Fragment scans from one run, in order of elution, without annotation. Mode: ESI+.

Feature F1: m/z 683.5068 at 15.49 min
401.266 999
402.271 199
403.278 79
125.019 31
299.233 26
623.489 24
581.497 17
401.182 14
341.242 11
381.186 11
126.024 10

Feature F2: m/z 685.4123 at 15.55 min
401.266 999
683.522 737
402.270 251
402.222 63
403.266 44
401.200 36
582.495 27
623.483 24
341.253 24
319.262 23

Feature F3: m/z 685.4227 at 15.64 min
401.266 999
683.522 808
402.263 506
181.084 259
209.071 255
293.134 240
245.077 219
285.131 190
118.987 183

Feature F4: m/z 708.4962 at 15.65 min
495.264 999
551.329 904
607.389 806
663.458 465
552.333 424
608.395 370
496.267 347
439.200 234
664.447 159
609.393 68
665.457 65
553.337 60
440.202 51
497.270 51
495.182 39
663.380 30
552.243 30
496.191 25

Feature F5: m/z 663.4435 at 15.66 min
495.266 999
551.325 623
439.203 428
496.267 313
607.386 257
608.394 246
552.329 215
383.136 144
663.446 111
496.223 75
551.269 64
660.548 60
440.191 43
609.409 42

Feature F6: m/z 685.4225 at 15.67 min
685.434 999
685.279 10
685.236 6

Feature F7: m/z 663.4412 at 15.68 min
495.265 999
551.330 557
439.202 344
496.269 292
552.330 231
607.388 177
440.205 120
383.139 100
608.390 94
497.277 92
553.336 34
439.148 31
363.165 27
327.077 26
554.328 26
384.137 19
495.176 18
251.056 16

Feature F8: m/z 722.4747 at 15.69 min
685.436 999
551.328 260
495.268 237
607.388 225
552.333 145
608.398 125
663.459 108
664.457 87
496.271 66
439.208 65
553.339 55
440.226 31
148.999 26
685.303 22

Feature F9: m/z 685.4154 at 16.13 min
683.516 999
195.096 861
123.035 827
265.149 706

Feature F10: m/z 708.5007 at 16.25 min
495.264 999
551.326 882
607.395 718
552.330 442
663.454 421
496.270 314
439.204 292
608.393 235
664.452 181
134.976 132
440.206 116
497.275 104
609.396 87
553.331 86
551.247 51
439.118 48
665.448 46
467.210 43

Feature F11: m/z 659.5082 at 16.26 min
377.265 999
378.270 175
125.014 65
295.260 60
501.366 50

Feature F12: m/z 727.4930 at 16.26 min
685.433 999
686.441 587
659.524 512
377.263 341
660.527 285
687.436 126
378.264 110
661.531 41
685.300 26
659.435 24
688.437 22

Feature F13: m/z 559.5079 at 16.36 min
557.436 999
120.088 814

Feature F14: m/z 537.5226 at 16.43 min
282.276 999
283.284 237
281.294 235
299.302 169
256.266 119
311.290 58
163.068 42
284.281 40
302.307 35
221.119 33
193.080 32
283.245 32
282.240 32
300.309 31
351.175 31

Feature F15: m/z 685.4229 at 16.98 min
685.433 999
298.168 13
315.182 13

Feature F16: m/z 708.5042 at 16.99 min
551.326 999
495.266 919
607.389 807
663.453 378
552.326 350
608.398 347
496.268 339
664.453 170
553.333 133
439.193 124
134.981 111
609.409 83
495.187 72
497.262 72
440.209 61
609.378 59
551.223 56

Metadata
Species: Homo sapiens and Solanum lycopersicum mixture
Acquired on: maXis
Extract: 70/30 methanol/water, SPE Oasis HLB
Serum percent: 0
Material: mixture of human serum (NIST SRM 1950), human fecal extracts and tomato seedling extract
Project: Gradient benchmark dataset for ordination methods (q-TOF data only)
